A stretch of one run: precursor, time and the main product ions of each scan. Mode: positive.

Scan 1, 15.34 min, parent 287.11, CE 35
- strong (>25%): 277.73, 269.14, 245.14, 226.42, 185.11
- medium (5-25%): 243.18, 240.92, 234.61, 227.08, 225.26, 203.10, 148.94, 107.17, 106.10

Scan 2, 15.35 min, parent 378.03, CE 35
- strong (>25%): 309.98

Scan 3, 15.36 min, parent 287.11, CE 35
- strong (>25%): 268.98, 185.13
- medium (5-25%): 277.67, 244.87, 242.96, 241.08, 235.97, 234.67, 225.18, 203.25, 201.08, 177.03, 107.16, 105.90

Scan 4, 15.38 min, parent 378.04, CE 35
- strong (>25%): 309.96

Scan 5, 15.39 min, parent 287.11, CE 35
- strong (>25%): 269.16, 245.21, 243.03, 185.15
- medium (5-25%): 278.40, 277.55, 259.16, 246.09, 241.16, 235.20, 227.00, 213.67, 202.94, 107.15

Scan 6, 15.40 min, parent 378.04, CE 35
- strong (>25%): 310.00

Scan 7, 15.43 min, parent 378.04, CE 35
- strong (>25%): 309.97

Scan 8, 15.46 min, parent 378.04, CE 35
- strong (>25%): 309.95

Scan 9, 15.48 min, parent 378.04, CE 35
- strong (>25%): 309.99

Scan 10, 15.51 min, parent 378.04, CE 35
- strong (>25%): 309.95

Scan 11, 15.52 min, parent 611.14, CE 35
- strong (>25%): 578.28, 449.25, 448.22, 443.06, 398.27, 397.24
- medium (5-25%): 450.26, 437.25, 425.05, 399.27, 369.22, 366.25, 317.03, 195.08

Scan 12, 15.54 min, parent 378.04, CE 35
- strong (>25%): 309.96

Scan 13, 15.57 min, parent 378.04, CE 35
- strong (>25%): 309.95

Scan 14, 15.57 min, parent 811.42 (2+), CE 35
- strong (>25%): 736.64, 680.15
- medium (5-25%): 1222.57, 1165.61, 1164.57, 1065.51, 794.06, 793.14, 788.21, 737.48, 723.06, 722.43, 681.05, 666.17

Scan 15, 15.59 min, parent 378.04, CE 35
- strong (>25%): 309.98

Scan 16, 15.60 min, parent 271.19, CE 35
- strong (>25%): 253.21, 237.12, 227.14, 152.12
- medium (5-25%): 243.07, 230.10, 225.21, 219.17, 213.35, 184.07, 176.14, 150.03, 141.14, 135.07

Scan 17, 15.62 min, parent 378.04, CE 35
- strong (>25%): 309.96

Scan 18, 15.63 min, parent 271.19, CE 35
- strong (>25%): 253.17, 237.17, 227.01, 152.12
- medium (5-25%): 262.10, 254.13, 243.22, 234.32, 230.10, 229.30, 219.17, 175.26, 149.96, 141.03

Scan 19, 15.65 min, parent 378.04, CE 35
- strong (>25%): 309.98

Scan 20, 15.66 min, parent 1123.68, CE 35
- strong (>25%): 1065.63
- medium (5-25%): 1105.63, 994.63
- weak (<5%): 1037.67

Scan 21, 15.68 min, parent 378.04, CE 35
- strong (>25%): 309.95

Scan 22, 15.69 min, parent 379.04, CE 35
- strong (>25%): 310.97, 309.99

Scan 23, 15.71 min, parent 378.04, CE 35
- strong (>25%): 309.98

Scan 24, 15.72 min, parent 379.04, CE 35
- strong (>25%): 310.95, 309.98

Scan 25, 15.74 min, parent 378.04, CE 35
- strong (>25%): 309.97

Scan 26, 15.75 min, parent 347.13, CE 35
- strong (>25%): 285.12
- medium (5-25%): 329.16, 287.21, 203.16, 185.15

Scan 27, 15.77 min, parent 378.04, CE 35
- strong (>25%): 309.97

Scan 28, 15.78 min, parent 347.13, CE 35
- strong (>25%): 285.16
- medium (5-25%): 329.16, 287.20, 203.08, 185.17

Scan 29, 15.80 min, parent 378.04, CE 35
- strong (>25%): 310.00

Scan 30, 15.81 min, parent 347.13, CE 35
- strong (>25%): 285.15
- medium (5-25%): 329.13, 287.23, 203.08, 185.06

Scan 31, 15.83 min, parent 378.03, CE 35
- strong (>25%): 309.97

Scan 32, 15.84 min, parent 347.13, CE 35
- strong (>25%): 285.14
- medium (5-25%): 329.15, 287.13, 203.07, 185.15

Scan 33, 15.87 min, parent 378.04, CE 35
- strong (>25%): 309.98

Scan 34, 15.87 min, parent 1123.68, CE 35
- strong (>25%): 1065.62
- medium (5-25%): 1105.66, 994.59

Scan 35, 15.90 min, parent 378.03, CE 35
- strong (>25%): 309.97

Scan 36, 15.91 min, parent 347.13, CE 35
- strong (>25%): 285.13
- medium (5-25%): 287.20, 203.13, 185.12
- weak (<5%): 329.11

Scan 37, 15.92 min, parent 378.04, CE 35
- strong (>25%): 309.97

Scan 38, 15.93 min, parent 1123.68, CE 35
- strong (>25%): 1065.64
- medium (5-25%): 1105.62, 994.58
- weak (<5%): 1037.63

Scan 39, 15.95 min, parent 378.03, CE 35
- strong (>25%): 309.97

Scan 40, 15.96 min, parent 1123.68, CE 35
- strong (>25%): 1065.63
- medium (5-25%): 1105.66, 994.59
- weak (<5%): 1037.69

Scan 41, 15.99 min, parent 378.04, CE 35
- strong (>25%): 309.97

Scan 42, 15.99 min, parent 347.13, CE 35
- strong (>25%): 285.12
- medium (5-25%): 329.15, 287.12, 203.16, 185.17

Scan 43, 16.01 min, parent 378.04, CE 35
- strong (>25%): 309.97

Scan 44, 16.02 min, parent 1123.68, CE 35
- strong (>25%): 1105.69, 1065.64
- medium (5-25%): 994.70
- weak (<5%): 1037.60

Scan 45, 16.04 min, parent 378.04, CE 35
- strong (>25%): 309.98

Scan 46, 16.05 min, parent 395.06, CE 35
- strong (>25%): 377.15, 233.00
- medium (5-25%): 185.00
- weak (<5%): 215.14

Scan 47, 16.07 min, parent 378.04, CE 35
- strong (>25%): 309.97

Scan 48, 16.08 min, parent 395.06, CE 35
- strong (>25%): 377.02, 233.01
- medium (5-25%): 185.11
- weak (<5%): 215.00

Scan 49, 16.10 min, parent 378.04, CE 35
- strong (>25%): 309.98

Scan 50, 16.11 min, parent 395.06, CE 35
- strong (>25%): 377.10, 233.04
- medium (5-25%): 185.08
- weak (<5%): 215.05

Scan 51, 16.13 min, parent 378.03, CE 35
- strong (>25%): 309.97

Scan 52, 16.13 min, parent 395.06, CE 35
- strong (>25%): 377.10, 233.04
- medium (5-25%): 215.09, 185.03

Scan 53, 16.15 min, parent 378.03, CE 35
- strong (>25%): 309.99

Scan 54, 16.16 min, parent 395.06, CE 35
- strong (>25%): 377.18, 233.03
- medium (5-25%): 185.12
- weak (<5%): 215.03

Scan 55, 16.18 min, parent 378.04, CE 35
- strong (>25%): 310.00

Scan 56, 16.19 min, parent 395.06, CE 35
- strong (>25%): 377.10, 233.02
- medium (5-25%): 184.99
- weak (<5%): 215.07

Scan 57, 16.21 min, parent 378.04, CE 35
- strong (>25%): 309.96

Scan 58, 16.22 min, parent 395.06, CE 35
- strong (>25%): 377.13, 233.06
- medium (5-25%): 185.04
- weak (<5%): 215.14

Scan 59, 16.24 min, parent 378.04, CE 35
- strong (>25%): 309.96

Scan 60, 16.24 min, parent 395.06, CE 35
- strong (>25%): 377.03, 233.04
- medium (5-25%): 185.12
- weak (<5%): 215.12

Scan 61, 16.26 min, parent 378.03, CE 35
- strong (>25%): 309.99

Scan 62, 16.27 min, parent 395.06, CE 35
- strong (>25%): 377.07, 233.05
- medium (5-25%): 185.10
- weak (<5%): 215.12

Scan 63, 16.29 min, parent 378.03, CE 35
- strong (>25%): 309.96

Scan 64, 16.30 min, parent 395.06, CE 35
- strong (>25%): 377.06, 233.07
- medium (5-25%): 185.12
- weak (<5%): 215.09

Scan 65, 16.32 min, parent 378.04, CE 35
- strong (>25%): 309.96

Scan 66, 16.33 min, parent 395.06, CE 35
- strong (>25%): 377.15, 233.05
- medium (5-25%): 215.03, 185.11

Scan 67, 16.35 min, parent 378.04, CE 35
- strong (>25%): 310.00

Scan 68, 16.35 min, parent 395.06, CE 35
- strong (>25%): 377.10, 233.02
- medium (5-25%): 185.02
- weak (<5%): 215.05

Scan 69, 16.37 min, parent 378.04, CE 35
- strong (>25%): 309.96

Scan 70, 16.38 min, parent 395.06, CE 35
- strong (>25%): 377.06, 233.05
- medium (5-25%): 185.12
- weak (<5%): 215.03

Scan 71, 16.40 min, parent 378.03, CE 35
- strong (>25%): 309.97

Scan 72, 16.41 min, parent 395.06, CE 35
- strong (>25%): 377.12, 233.02
- medium (5-25%): 185.04
- weak (<5%): 215.10

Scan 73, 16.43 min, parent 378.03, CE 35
- strong (>25%): 310.00

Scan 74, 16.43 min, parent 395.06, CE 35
- strong (>25%): 377.08, 233.04
- medium (5-25%): 185.01
- weak (<5%): 215.05

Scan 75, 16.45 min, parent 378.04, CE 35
- strong (>25%): 309.94

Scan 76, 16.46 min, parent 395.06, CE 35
- strong (>25%): 377.05, 233.05
- medium (5-25%): 185.04
- weak (<5%): 215.10

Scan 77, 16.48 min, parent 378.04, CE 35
- strong (>25%): 309.97

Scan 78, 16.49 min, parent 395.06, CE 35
- strong (>25%): 377.05, 233.04
- medium (5-25%): 215.11, 185.14

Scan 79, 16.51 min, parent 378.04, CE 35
- strong (>25%): 310.00

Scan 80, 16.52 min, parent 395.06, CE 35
- strong (>25%): 377.13, 233.13
- medium (5-25%): 185.13
- weak (<5%): 215.01

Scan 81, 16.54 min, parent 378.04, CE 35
- strong (>25%): 309.95

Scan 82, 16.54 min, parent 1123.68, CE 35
- strong (>25%): 1065.65
- medium (5-25%): 1105.68, 994.60
- weak (<5%): 1037.65

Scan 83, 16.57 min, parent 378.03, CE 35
- strong (>25%): 310.00

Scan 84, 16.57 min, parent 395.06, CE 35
- strong (>25%): 377.06, 233.05
- medium (5-25%): 215.11, 185.01
- weak (<5%): 265.11

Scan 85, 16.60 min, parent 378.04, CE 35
- strong (>25%): 310.00

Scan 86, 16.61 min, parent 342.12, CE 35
- strong (>25%): 180.06

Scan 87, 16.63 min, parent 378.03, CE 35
- strong (>25%): 309.95

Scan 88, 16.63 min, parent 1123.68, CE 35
- strong (>25%): 1065.64
- medium (5-25%): 1105.67, 994.60

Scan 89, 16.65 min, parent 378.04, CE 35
- strong (>25%): 309.96

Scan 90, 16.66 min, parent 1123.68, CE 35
- strong (>25%): 1065.62
- medium (5-25%): 1105.64, 994.62

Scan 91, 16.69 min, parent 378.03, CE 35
- strong (>25%): 310.01

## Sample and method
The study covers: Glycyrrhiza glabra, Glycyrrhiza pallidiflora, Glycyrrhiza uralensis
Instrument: LTQ-FT (Thermo Fisher Scientific)
Sample: tissue: leaf; organism: Glycyrrhiza uralensis; isolate: KDRI2022_SE34_GU0001
Project: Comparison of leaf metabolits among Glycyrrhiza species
